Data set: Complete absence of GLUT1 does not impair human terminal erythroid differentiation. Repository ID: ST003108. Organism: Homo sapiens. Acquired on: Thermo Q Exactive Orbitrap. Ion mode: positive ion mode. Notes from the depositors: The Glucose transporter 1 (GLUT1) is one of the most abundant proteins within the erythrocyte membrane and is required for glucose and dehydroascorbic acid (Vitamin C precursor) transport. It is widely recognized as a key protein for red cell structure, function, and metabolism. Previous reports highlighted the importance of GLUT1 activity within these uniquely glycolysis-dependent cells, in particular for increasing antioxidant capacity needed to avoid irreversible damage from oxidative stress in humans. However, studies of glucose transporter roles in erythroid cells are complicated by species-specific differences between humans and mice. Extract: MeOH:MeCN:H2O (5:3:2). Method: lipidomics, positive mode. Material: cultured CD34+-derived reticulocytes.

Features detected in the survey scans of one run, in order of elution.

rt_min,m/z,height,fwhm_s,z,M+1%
4.39,267.1955,3.2e4,91,-,-
4.39,245.1382,3.0e4,60,-,-
4.39,252.1311,3.0e4,23,-,-
4.39,272.1493,2.9e4,31,-,-
4.39,570.4560,2.5e4,17,-,-
4.39,286.1649,2.5e4,17,-,-
4.39,234.1489,2.3e4,23,-,-
4.41,195.1017,4.8e4,89,-,-
4.41,269.1384,4.2e4,87,-,-
4.41,251.0468,4.1e4,99,-,-
4.41,267.1716,3.5e4,95,-,-
4.41,292.1753,3.4e4,65,-,-
4.41,343.2954,2.9e4,34,-,-
4.41,152.0706,2.7e4,69,-,-
4.41,506.0822,2.6e4,25,-,-
4.41,208.1333,2.6e4,34,-,-
4.41,231.1591,2.5e4,23,-,-
4.41,252.1595,2.3e4,17,-,-
4.43,420.2639,3.7e4,82,-,-
4.43,390.2121,3.5e4,73,-,-
4.43,418.2461,3.5e4,74,-,-
4.43,320.1703,2.5e4,22,-,-
4.43,259.1541,2.2e4,8,-,-
4.46,462.2933,4.5e4,78,-,-
4.46,209.1131,4.3e4,21,-,-
4.46,505.0828,3.6e4,65,-,-
4.46,257.1681,3.4e4,91,-,-
4.46,424.3633,2.6e4,22,-,-
4.46,241.1070,2.6e4,43,-,-
4.48,183.1017,1.0e5,100,-,-
4.48,336.2015,5.2e4,80,-,-
4.48,284.1857,4.6e4,82,-,-
4.48,291.0830,4.1e4,56,-,-
4.48,316.2120,2.9e4,67,-,-
4.48,629.1948,2.7e4,26,-,-
4.48,313.2372,2.7e4,13,-,-
4.48,314.1468,2.7e4,18,-,-
4.48,504.0849,2.7e4,21,-,-
4.48,283.1903,2.5e4,22,-,-
4.48,332.2066,2.5e4,52,-,-
4.48,183.1128,2.4e4,8,-,-
4.50,212.0373,1.1e5,64,-,-
4.50,392.2281,4.8e4,77,-,-
4.50,230.0239,4.8e4,64,-,-
4.50,255.1591,4.6e4,95,-,-
4.50,253.1435,4.4e4,94,-,-
4.50,156.1384,4.3e4,98,-,-
4.50,277.1434,3.7e4,86,-,-
4.50,195.1856,3.1e4,56,-,-
4.50,212.1282,3.1e4,86,-,-
4.50,250.1438,2.8e4,73,-,-
4.50,133.1012,2.5e4,9,-,-
4.52,158.1540,4.5e4,102,-,-
4.52,136.0838,4.4e4,84,-,-
4.52,339.1802,3.0e4,81,-,-
4.52,151.0966,2.8e4,9,-,-
4.54,228.0197,1.2e5,78,-,-
4.54,288.0659,8.6e4,60,-,-
4.54,262.1499,4.6e4,47,-,-
4.54,448.2540,3.5e4,59,-,-
4.54,229.1071,3.1e4,21,-,-
4.54,132.1432,2.8e4,12,-,-
4.54,302.1962,2.7e4,25,-,-
4.54,528.3219,2.2e4,21,-,-
4.57,702.3996,3.9e4,80,-,-
4.57,313.1643,3.3e4,78,-,-
4.57,315.1804,3.2e4,77,-,-
4.57,267.2317,2.4e4,16,-,-
4.59,190.1074,5.9e4,81,-,-
4.59,231.0683,5.6e4,61,-,-
4.59,413.2319,4.3e4,85,-,-
4.59,285.1696,3.9e4,86,-,-
4.59,234.1336,2.7e4,60,-,-
4.59,215.1643,2.6e4,10,-,-
4.59,300.1805,2.6e4,12,-,-
4.59,270.1699,2.5e4,8,-,-
4.61,170.1540,1.2e5,87,-,-
4.61,290.1598,1.1e5,84,-,-
4.61,341.1748,9.5e4,82,1,27
4.61,225.1961,9.2e4,109,-,-
4.61,137.0961,7.7e4,97,-,-
4.61,198.1489,6.3e4,84,-,-
4.61,135.0837,6.0e4,94,-,-
4.61,155.1067,5.7e4,97,-,-
4.61,348.2016,5.3e4,77,-,-
4.61,149.0598,4.8e4,95,-,-
4.61,253.1798,4.2e4,93,-,-
4.61,415.2110,4.2e4,90,-,-
4.61,311.1853,4.2e4,95,-,-
4.61,225.1124,3.7e4,76,-,-
4.61,362.2170,3.7e4,74,-,-
4.61,151.1118,3.6e4,81,-,-
4.61,163.1117,3.5e4,93,-,-
4.61,464.3733,3.2e4,52,-,-
4.61,249.1486,3.1e4,25,-,-
4.61,404.2279,3.0e4,26,-,-
4.61,216.1231,3.0e4,39,-,-
4.61,219.0075,2.9e4,30,-,-
4.61,243.1591,2.8e4,40,-,-
4.61,139.0390,2.7e4,21,-,-
